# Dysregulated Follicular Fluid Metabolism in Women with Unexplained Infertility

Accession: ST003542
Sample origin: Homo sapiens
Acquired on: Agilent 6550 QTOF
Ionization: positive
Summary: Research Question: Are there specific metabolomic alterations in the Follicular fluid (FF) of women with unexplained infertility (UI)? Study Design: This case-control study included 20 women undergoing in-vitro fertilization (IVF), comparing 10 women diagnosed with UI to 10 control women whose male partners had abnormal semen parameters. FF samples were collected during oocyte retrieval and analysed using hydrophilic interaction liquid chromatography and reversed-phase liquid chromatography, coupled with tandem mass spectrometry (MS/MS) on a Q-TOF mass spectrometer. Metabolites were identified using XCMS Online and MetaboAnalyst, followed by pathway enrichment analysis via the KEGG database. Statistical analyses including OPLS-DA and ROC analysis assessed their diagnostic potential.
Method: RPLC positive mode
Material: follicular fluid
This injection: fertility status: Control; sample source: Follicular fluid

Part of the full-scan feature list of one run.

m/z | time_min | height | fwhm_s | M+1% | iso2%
129.0678 | 7.08 | 2.4e3 | 137 | - | -
201.1624 | 7.08 | 2.3e3 | 91 | - | -
453.1836 | 7.08 | 1.8e3 | 25 | - | -
199.1465 | 7.08 | 1.8e3 | 72 | - | -
201.1240 | 7.08 | 1.8e3 | 32 | - | -
183.1144 | 7.08 | 1.7e3 | 61 | - | -
203.0513 | 7.08 | 1.7e3 | 112 | - | -
211.1458 | 7.08 | 1.6e3 | 40 | - | -
393.0834 | 7.08 | 1.4e3 | 17 | - | -
369.1795 | 7.13 | 9.0e3 | 35 | - | -
255.2089 | 7.13 | 5.9e3 | 111 | - | -
237.1105 | 7.13 | 4.3e3 | 65 | - | -
339.2277 | 7.13 | 3.9e3 | 35 | - | -
143.0835 | 7.13 | 3.3e3 | 99 | - | -
215.1778 | 7.13 | 3.1e3 | 93 | - | -
313.1180 | 7.13 | 2.9e3 | 35 | - | -
457.2250 | 7.13 | 2.8e3 | 55 | - | -
151.0751 | 7.13 | 2.3e3 | 132 | - | -
302.2115 | 7.13 | 2.3e3 | 39 | - | -
169.1000 | 7.13 | 2.2e3 | 53 | - | -
185.1307 | 7.13 | 2.1e3 | 82 | - | -
229.1556 | 7.13 | 1.7e3 | 85 | - | -
363.1095 | 7.13 | 1.2e3 | 21 | - | -
629.4519 | 7.19 | 9.4e3 | 36 | 42 | 24
402.2248 | 7.19 | 9.3e3 | 68 | - | -
128.0613 | 7.19 | 9.3e3 | 109 | - | -
652.4067 | 7.19 | 7.9e3 | 14 | - | -
318.1959 | 7.19 | 6.5e3 | 14 | - | -
635.3804 | 7.19 | 5.8e3 | 14 | - | -
273.2190 | 7.19 | 5.0e3 | 104 | - | -
558.2873 | 7.19 | 4.9e3 | 36 | 31 | -
141.0684 | 7.19 | 4.3e3 | 114 | - | -
239.1769 | 7.19 | 3.5e3 | 69 | - | -
157.1000 | 7.19 | 2.7e3 | 134 | - | -
187.1466 | 7.19 | 2.5e3 | 102 | - | -
209.1251 | 7.19 | 2.2e3 | 18 | - | -
454.3125 | 7.19 | 2.1e3 | 29 | - | -
667.2346 | 7.19 | 2.0e3 | 21 | - | -
155.0837 | 7.19 | 2.0e3 | 98 | - | -
368.7168 | 7.19 | 1.9e3 | 21 | - | -
280.2121 | 7.19 | 1.8e3 | 21 | - | -
327.2123 | 7.19 | 1.6e3 | 14 | - | -
241.1569 | 7.19 | 1.6e3 | 35 | - | -
267.1720 | 7.19 | 1.5e3 | 21 | - | -
137.0953 | 7.26 | 6.1e3 | 58 | - | -
159.1152 | 7.26 | 4.8e3 | 121 | - | -
317.1133 | 7.26 | 3.3e3 | 36 | - | -
171.1153 | 7.26 | 2.8e3 | 93 | - | -
473.3186 | 7.26 | 2.7e3 | 32 | 49 | -
513.2299 | 7.26 | 2.6e3 | 29 | - | -
458.2318 | 7.26 | 2.4e3 | 78 | - | -
213.1622 | 7.26 | 2.2e3 | 81 | - | -
227.1776 | 7.26 | 2.2e3 | 62 | - | -
410.2863 | 7.26 | 1.9e3 | 21 | - | -
420.3244 | 7.26 | 1.7e3 | 18 | - | -
379.1493 | 7.26 | 1.6e3 | 36 | - | -
139.0395 | 7.31 | 4.7e3 | 44 | - | -
607.2606 | 7.31 | 4.6e3 | 40 | - | -
357.2781 | 7.31 | 2.5e3 | 28 | - | -
245.1881 | 7.31 | 1.9e3 | 72 | - | -
373.2706 | 7.31 | 1.3e3 | 26 | - | -
112.0471 | 7.38 | 7.2e3 | 448 | - | -
153.0549 | 7.38 | 7.2e3 | 40 | - | -
340.2078 | 7.38 | 7.0e3 | 14 | - | -
310.1997 | 7.38 | 6.7e3 | 44 | - | -
304.2823 | 7.38 | 4.8e3 | 37 | - | -
189.1624 | 7.38 | 2.8e3 | 126 | - | -
143.9987 | 7.38 | 2.2e3 | 132 | - | -
355.2596 | 7.38 | 1.8e3 | 19 | - | -
223.1426 | 7.38 | 1.7e3 | 37 | - | -
389.2114 | 7.38 | 1.4e3 | 30 | - | -
313.2315 | 7.44 | 6.1e3 | 30 | - | -
346.2727 | 7.44 | 4.2e3 | 90 | - | -
608.2667 | 7.44 | 3.7e3 | 52 | - | -
593.3288 | 7.44 | 3.5e3 | 33 | - | -
332.3115 | 7.44 | 2.7e3 | 34 | - | -
430.2232 | 7.44 | 2.2e3 | 61 | - | -
469.2486 | 7.44 | 1.8e3 | 26 | - | -
116.9944 | 7.44 | 1.6e3 | 95 | - | -
633.2508 | 7.44 | 1.6e3 | 19 | - | -
166.0950 | 7.44 | 1.6e3 | 29 | - | -
257.2104 | 7.44 | 1.5e3 | 14 | - | -
449.3255 | 7.50 | 4.6e3 | 30 | - | -
501.3067 | 7.50 | 3.7e3 | 42 | - | -
163.0739 | 7.50 | 2.8e3 | 106 | - | -
388.2049 | 7.50 | 2.8e3 | 31 | - | -
215.1406 | 7.50 | 1.8e3 | 109 | - | -
431.2755 | 7.50 | 1.7e3 | 23 | - | -
365.1331 | 7.50 | 1.4e3 | 19 | - | -
203.1781 | 7.56 | 9.0e3 | 35 | 19 | -
221.1885 | 7.56 | 7.9e3 | 47 | - | -
113.1063 | 7.56 | 7.4e3 | 151 | - | -
165.1260 | 7.56 | 7.2e3 | 57 | - | -
145.1001 | 7.56 | 6.6e3 | 107 | - | -
512.3308 | 7.56 | 5.3e3 | 35 | - | -
472.3016 | 7.56 | 5.1e3 | 31 | - | -
273.1827 | 7.56 | 4.6e3 | 84 | - | -
309.2026 | 7.56 | 4.1e3 | 50 | - | -
433.3181 | 7.56 | 4.1e3 | 27 | - | -
388.3026 | 7.56 | 3.8e3 | 62 | - | -
